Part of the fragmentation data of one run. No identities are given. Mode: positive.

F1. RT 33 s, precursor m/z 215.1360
strong (>30%): 215.140
medium (5-30%): 84.085 145.977 158.044 169.012 170.985 193.056 196.146
weak (<5%): 207.013 207.060

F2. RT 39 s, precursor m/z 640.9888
strong (>30%): 186.963 213.002 330.096 452.552 528.964 595.694 602.014
medium (5-30%): 179.968 373.962 408.417 517.988 549.063 549.365 617.979

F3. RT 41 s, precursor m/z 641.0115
strong (>30%): 225.955 243.945 263.951 318.175 320.001 327.965 419.754 474.213 520.166 543.026 560.775 583.018 602.026 622.019

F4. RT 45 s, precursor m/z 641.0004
strong (>30%): 602.027 603.021 641.003
medium (5-30%): 299.937 371.970 372.957 384.145 386.076 387.254 485.583 535.947 562.020 603.059 631.017

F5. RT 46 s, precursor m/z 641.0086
strong (>30%): 602.025 641.014
medium (5-30%): 268.990 269.111 311.940 330.107 332.941 415.888 426.893 468.893 518.020 547.966 561.995 617.982

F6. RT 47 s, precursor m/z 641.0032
strong (>30%): 288.949 289.935 305.934 454.961 455.986 504.158 538.008 559.204 602.022 602.064 617.976 622.010 637.272 640.999

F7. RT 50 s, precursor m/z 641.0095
strong (>30%): 602.009 641.007
medium (5-30%): 192.893 313.196 435.987 447.045 462.809 500.686 509.297 511.074 558.040 572.543 622.042 637.954

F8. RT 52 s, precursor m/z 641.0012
strong (>30%): 602.028 641.003
medium (5-30%): 134.017 228.981 242.925 353.958 355.194 360.780 379.874 387.778 438.268 444.987 454.225 492.812

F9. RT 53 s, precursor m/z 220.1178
strong (>30%): 90.053 220.116
medium (5-30%): 110.066 124.071 144.995 152.949 173.122 174.975 184.100 187.963 202.106 203.103
weak (<5%): 96.080 132.896

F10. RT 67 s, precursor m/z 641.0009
strong (>30%): 216.259 249.007 313.937 335.198 363.885 433.084 493.864 513.927 537.996 582.023 590.809 600.940 602.031 604.025

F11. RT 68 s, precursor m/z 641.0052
strong (>30%): 602.027 641.000
medium (5-30%): 165.946 228.974 250.939 394.842 397.968 412.845 416.979 438.117 498.962 546.996 581.995 612.126

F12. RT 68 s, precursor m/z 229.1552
strong (>30%): 163.944 229.153
medium (5-30%): 74.953 89.940 136.930 146.962 155.975 159.034 181.900 203.024 204.967 211.057

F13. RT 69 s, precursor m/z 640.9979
strong (>30%): 206.962 375.953 602.028 640.997
medium (5-30%): 204.967 227.954 256.906 373.967 438.229 455.866 485.944 562.925 582.022 601.917

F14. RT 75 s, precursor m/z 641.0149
strong (>30%): 373.968 602.022 641.007
medium (5-30%): 145.936 206.971 243.936 246.918 287.949 313.045 333.208 399.828 472.444 499.020 542.915

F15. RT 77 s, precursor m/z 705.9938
strong (>30%): 644.012
medium (5-30%): 185.949 319.985 444.907 479.116 562.032 579.798 602.034 614.786 627.734 641.022 645.012 667.223 684.922

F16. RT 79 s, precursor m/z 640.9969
strong (>30%): 562.000 602.025 641.001
medium (5-30%): 171.959 273.175 289.921 378.956 396.978 439.984 447.939 492.517 521.995 564.950 601.790

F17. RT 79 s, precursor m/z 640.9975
strong (>30%): 602.019 641.001
medium (5-30%): 184.215 212.983 248.985 334.965 411.976 417.784 433.999 459.971 470.027 582.010 603.031 623.092

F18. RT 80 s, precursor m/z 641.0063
strong (>30%): 521.993 641.011
medium (5-30%): 288.000 329.954 340.865 347.107 389.982 499.002 514.859 517.966 544.839 576.857 595.884 602.048

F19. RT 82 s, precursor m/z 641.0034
strong (>30%): 602.026 641.008
medium (5-30%): 148.961 189.972 212.910 274.002 297.989 333.006 354.936 366.884 373.234 538.982 603.028 622.035

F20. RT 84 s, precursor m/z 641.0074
strong (>30%): 289.937 545.861 602.025 637.959 641.004
medium (5-30%): 185.952 254.930 263.048 351.965 359.258 476.960 522.024 588.470 597.968

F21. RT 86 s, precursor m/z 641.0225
strong (>30%): 283.793 288.932 310.999 373.961 408.809 479.986 497.999 519.003 537.709 542.003 577.839 602.023 617.979 638.976

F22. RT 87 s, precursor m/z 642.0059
strong (>30%): 125.992 204.049 215.002 311.057 349.976 393.974 475.974 529.148 538.019 559.430 577.724 602.009 622.017 640.166

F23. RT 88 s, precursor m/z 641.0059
strong (>30%): 640.999
medium (5-30%): 248.976 252.931 254.926 300.918 350.830 375.964 413.975 455.992 526.130 582.007 593.085 602.027 637.976

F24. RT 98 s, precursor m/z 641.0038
strong (>30%): 640.995
medium (5-30%): 155.003 228.909 269.995 330.114 348.934 407.040 415.831 490.945 522.998 575.854 582.014 603.028 620.423

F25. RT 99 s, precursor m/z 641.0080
strong (>30%): 602.021 641.013
medium (5-30%): 233.044 245.943 287.946 311.939 352.945 435.997 497.999 504.150 518.007 518.124 583.023 631.006

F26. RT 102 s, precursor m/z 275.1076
strong (>30%): 275.111
medium (5-30%): 157.044 205.037 214.921 226.012 227.015 228.956 234.958 236.941 246.969 255.883 259.119 260.117 271.042

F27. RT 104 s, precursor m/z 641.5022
strong (>30%): 227.994 247.933 254.921 306.934 318.395 336.948 344.877 479.981 483.167 497.891 517.967 602.028 637.983 641.507

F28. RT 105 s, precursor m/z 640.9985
strong (>30%): 641.000
medium (5-30%): 192.960 244.925 271.935 280.938 296.935 299.008 336.953 396.864 425.112 475.143 532.918 582.019 583.018

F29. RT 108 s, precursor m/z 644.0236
strong (>30%): 602.025 641.009 641.515
medium (5-30%): 252.958 271.919 280.156 318.674 325.945 519.028 582.034 583.051 638.986 641.449 642.110

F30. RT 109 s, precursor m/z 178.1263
strong (>30%): 178.124
medium (5-30%): 91.056 96.088 119.049 131.007 135.928 154.137 167.990
weak (<5%): 158.959

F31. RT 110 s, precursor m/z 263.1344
strong (>30%): 261.133 263.134
medium (5-30%): 160.927 198.111 234.009 238.003 240.974 241.080 261.092

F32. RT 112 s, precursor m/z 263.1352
strong (>30%): 261.132 263.135

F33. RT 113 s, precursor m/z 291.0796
strong (>30%): 289.090
medium (5-30%): 144.995 151.032 192.909 195.090 203.018 207.055 212.065 221.062 222.022 228.207 231.086 239.084 262.053

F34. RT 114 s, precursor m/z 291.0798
strong (>30%): 289.089
medium (5-30%): 99.039 141.058 151.026 158.113 174.111 176.910 177.044 207.050 218.885 221.075 231.081 267.912 289.159

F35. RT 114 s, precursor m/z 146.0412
strong (>30%): 86.063 87.045 101.004 104.032 113.037 116.003 126.045 133.034 142.037 146.040
medium (5-30%): 100.070 132.979 143.009

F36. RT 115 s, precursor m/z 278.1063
strong (>30%): 276.113
medium (5-30%): 121.070 137.036 137.125 170.962 178.095 179.088 184.041 190.023 213.013 213.916 218.073 254.928 275.108

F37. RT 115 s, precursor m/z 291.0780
strong (>30%): 289.090 291.080
medium (5-30%): 113.073 145.015 159.034 183.204 195.052 221.074 222.020 232.096 244.297 250.049 265.094 289.164

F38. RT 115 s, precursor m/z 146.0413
strong (>30%): 126.045 133.031 135.052 146.044
medium (5-30%): 84.961 99.043 114.974 122.970 134.979 143.045

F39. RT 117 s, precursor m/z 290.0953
strong (>30%): 231.082 290.093
medium (5-30%): 89.061 136.074 151.020 164.026 177.044 189.119 195.106 207.036 209.056 221.065 230.084 240.087

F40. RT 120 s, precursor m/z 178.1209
strong (>30%): 119.050 178.125
medium (5-30%): 91.056 120.053
weak (<5%): 115.072 136.933 150.013 159.118

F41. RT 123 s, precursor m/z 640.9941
strong (>30%): 601.985 602.028
medium (5-30%): 254.932 286.935 311.941 330.046 331.941 425.033 432.173 500.111 540.002 601.851 604.034 622.012

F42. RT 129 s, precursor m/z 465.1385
strong (>30%): 465.139
medium (5-30%): 95.090 116.964 153.090 198.128 240.173 260.111 283.173 309.077 359.067 359.779 371.175 400.096 432.259

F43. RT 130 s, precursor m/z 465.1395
strong (>30%): 465.138
medium (5-30%): 81.034 95.083 155.008 156.072 237.072 244.094 276.054 283.111 283.188 387.202 400.842 459.949 462.114

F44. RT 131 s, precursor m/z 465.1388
strong (>30%): 465.134
medium (5-30%): 161.065 165.091 193.072 232.098 248.051 259.003 303.134 317.191 321.114 339.106 400.262 422.167 463.151

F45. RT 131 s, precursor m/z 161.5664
strong (>30%): 126.043 139.052
medium (5-30%): 100.992 113.021 115.033 135.049 137.015 137.991 145.015 146.021 147.023 148.060 152.065 159.025

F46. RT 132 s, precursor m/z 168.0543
strong (>30%): 168.053
medium (5-30%): 117.038 125.985 135.048 139.053 147.032 148.053
weak (<5%): 84.960 102.970 116.967 123.097 143.069 146.038 162.009

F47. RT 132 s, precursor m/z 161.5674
strong (>30%): 126.044 139.053 148.057
medium (5-30%): 85.029 91.022 98.013 113.040 117.074 122.044 133.019 135.052 136.993 137.014 158.094

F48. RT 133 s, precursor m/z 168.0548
strong (>30%): 168.054
medium (5-30%): 126.041 139.052 148.057
weak (<5%): 84.961 100.028 117.041 122.040 125.984 133.033 142.038 143.997 145.022 155.046

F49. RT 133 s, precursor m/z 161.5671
strong (>30%): 126.045 139.052 145.017 148.057
medium (5-30%): 91.024 100.990 113.037 119.001 135.048 140.052 143.005 147.896 158.008

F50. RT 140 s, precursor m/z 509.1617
strong (>30%): 509.169
medium (5-30%): 170.135 283.117 313.109 345.083 358.938 372.176 433.130 462.946 471.553 491.205 493.221 506.666 507.076

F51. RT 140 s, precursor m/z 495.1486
strong (>30%): 495.148
medium (5-30%): 107.911 142.938 158.120 259.033 315.072 323.254 351.124 375.198 401.035 417.145 438.277 444.031 493.163

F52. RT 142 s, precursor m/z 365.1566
strong (>30%): 363.162 365.158
weak (<5%): 305.159

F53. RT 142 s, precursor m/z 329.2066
strong (>30%): 89.060 133.086 177.111 327.201
medium (5-30%): 90.064 134.089 178.116 221.137 239.151 283.175

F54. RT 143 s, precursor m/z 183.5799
strong (>30%): 139.052 161.065 163.029
medium (5-30%): 97.969 117.042 119.001 126.046 135.048 141.957 145.019 148.056 159.968 161.014 181.035

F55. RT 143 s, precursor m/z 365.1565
strong (>30%): 363.163
medium (5-30%): 305.156 365.158

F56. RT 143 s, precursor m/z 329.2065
strong (>30%): 89.060 133.086 177.112 327.200
medium (5-30%): 134.090 178.115 221.138 239.150 283.176
weak (<5%): 90.063

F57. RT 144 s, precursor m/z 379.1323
strong (>30%): 377.144 379.134
medium (5-30%): 233.070 277.096 319.135
weak (<5%): 196.069 203.057 207.055 251.080 312.683 321.125 377.082

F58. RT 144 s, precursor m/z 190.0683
strong (>30%): 161.065 190.068
medium (5-30%): 126.043 139.052 148.058 152.063 168.058 181.043
weak (<5%): 113.035 133.022 145.017 163.031 166.950 177.060

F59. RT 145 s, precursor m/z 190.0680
strong (>30%): 190.067
medium (5-30%): 139.051 161.065 167.975
weak (<5%): 79.978 104.032 115.003 117.040 126.047 128.042 140.051 181.040 181.061 187.069

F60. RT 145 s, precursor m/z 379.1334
strong (>30%): 377.142 379.133
medium (5-30%): 319.135

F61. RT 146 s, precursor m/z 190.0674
strong (>30%): 190.068
medium (5-30%): 128.050 135.048 139.052 145.020 152.063 161.064 169.050 174.063 181.036
weak (<5%): 146.043 155.083 163.007 168.087

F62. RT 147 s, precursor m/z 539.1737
strong (>30%): 539.168
medium (5-30%): 195.060 357.208 393.175 419.220 462.801 481.450 521.242 524.060 537.158
weak (<5%): 84.051 163.098 456.005 500.121

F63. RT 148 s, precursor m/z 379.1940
strong (>30%): 377.142 379.195
medium (5-30%): 132.991 141.113 155.070 167.025 173.083 217.069 277.143 277.875 313.970 316.104 319.140 322.845

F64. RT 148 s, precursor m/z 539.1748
strong (>30%): 539.172
medium (5-30%): 219.087 419.224 420.228 427.157
weak (<5%): 121.100 129.103 205.987 215.131 328.670 381.971 386.231 440.248 524.708

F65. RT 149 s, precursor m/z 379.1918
strong (>30%): 379.195
medium (5-30%): 119.066 123.055 132.098 149.011 216.084 257.016 259.020 265.104 286.073 301.153 337.000 349.223 354.073

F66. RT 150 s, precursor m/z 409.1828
strong (>30%): 407.188 409.183
medium (5-30%): 363.162

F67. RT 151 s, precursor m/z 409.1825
strong (>30%): 407.188 409.183

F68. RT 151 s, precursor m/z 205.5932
strong (>30%): 139.053 161.065 163.027 183.078
medium (5-30%): 100.989 119.002 126.044 135.053 148.058 152.065 156.009 181.039 187.028 189.042

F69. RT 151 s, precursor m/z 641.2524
strong (>30%): 371.227
medium (5-30%): 89.060 133.086 156.010 177.112 271.032 372.230

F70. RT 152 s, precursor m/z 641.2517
strong (>30%): 371.227
medium (5-30%): 89.060 133.086 156.012 177.112 271.032 372.230

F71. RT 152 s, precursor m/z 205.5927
strong (>30%): 139.051 148.058 161.066 183.077
medium (5-30%): 126.045 153.070 159.034 163.028 181.036 189.043 189.995
weak (<5%): 100.992 132.957 190.047

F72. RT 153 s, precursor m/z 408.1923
strong (>30%): 349.183 408.193
medium (5-30%): 350.185

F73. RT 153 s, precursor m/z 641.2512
strong (>30%): 371.227
medium (5-30%): 89.060 133.085 156.013 177.113 271.035 372.231

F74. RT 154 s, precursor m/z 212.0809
strong (>30%): 212.081
medium (5-30%): 152.056 161.064 168.053 183.076
weak (<5%): 84.959 126.042 138.132 144.986 148.055 155.049 160.048 163.029 184.071

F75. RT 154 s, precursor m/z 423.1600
strong (>30%): 421.167 423.158
medium (5-30%): 233.071 363.163

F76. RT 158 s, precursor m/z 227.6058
strong (>30%): 161.064 183.079 205.092 207.053
medium (5-30%): 126.044 139.052 145.016 152.060 163.028 174.073 181.038 189.044 206.095 225.066

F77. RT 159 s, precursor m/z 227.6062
strong (>30%): 161.066 163.027 183.079 205.091 207.054
medium (5-30%): 89.060 139.053 145.017 148.056 152.059 174.074 181.038 189.045 225.066

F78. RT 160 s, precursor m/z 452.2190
strong (>30%): 393.209 452.219
medium (5-30%): 394.215

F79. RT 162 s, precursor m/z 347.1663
strong (>30%): 165.069 171.987 182.052 226.999 235.066 241.074 243.154 249.093 250.131 284.044 313.099 331.117 338.174 345.215

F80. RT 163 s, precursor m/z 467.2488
strong (>30%): 465.196 467.251
medium (5-30%): 79.024 161.090 407.186
weak (<5%): 237.998

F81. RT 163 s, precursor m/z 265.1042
strong (>30%): 265.105
medium (5-30%): 115.071 127.078 129.102 166.006 166.091 190.089 204.941 241.076 241.978 246.035
weak (<5%): 175.122 213.974 215.059

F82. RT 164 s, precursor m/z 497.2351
strong (>30%): 495.244 497.235
weak (<5%): 277.091

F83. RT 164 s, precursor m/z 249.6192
strong (>30%): 161.065 163.028 205.090 227.104
medium (5-30%): 145.016 174.071 183.077 189.045 196.086 207.055 218.101 225.061 228.105 233.070

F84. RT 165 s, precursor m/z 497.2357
strong (>30%): 495.242 497.236
medium (5-30%): 437.232

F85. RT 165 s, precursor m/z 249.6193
strong (>30%): 161.065 183.077 205.091 207.055 227.104
medium (5-30%): 139.050 145.017 148.055 163.030 174.074 181.038 189.043 196.083 233.070

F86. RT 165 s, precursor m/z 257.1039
strong (>30%): 147.037 160.046 257.103
medium (5-30%): 89.060 152.087 161.121 178.996 182.059 204.069 205.018 205.079 235.093 248.028 249.038

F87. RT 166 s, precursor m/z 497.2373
strong (>30%): 495.241
medium (5-30%): 437.236 497.239

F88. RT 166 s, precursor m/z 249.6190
strong (>30%): 161.065 205.090 207.055 227.105
medium (5-30%): 139.054 145.017 163.027 174.074 181.042 183.077 189.045 218.100 233.071
weak (<5%): 184.076

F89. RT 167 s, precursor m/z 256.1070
strong (>30%): 256.106
medium (5-30%): 152.058 161.064 174.073 181.037 183.078 196.080 204.087 205.015 205.087 207.050 215.033 227.104 251.082

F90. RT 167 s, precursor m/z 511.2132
strong (>30%): 509.221 511.212
medium (5-30%): 207.050 233.071 451.215
weak (<5%): 177.019 251.080 289.100 393.204 465.564

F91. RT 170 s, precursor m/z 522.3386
strong (>30%): 89.060 133.086 503.307 520.333
medium (5-30%): 177.112 221.138 271.131 504.310 505.311 522.338

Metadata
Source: Homo sapiens
Instrument: maXis
Study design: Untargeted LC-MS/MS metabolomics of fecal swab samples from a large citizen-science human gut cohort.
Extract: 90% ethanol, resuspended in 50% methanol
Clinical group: healthy
Material: feces
Project: AmericanGut3K dataset
Tags: Fecal
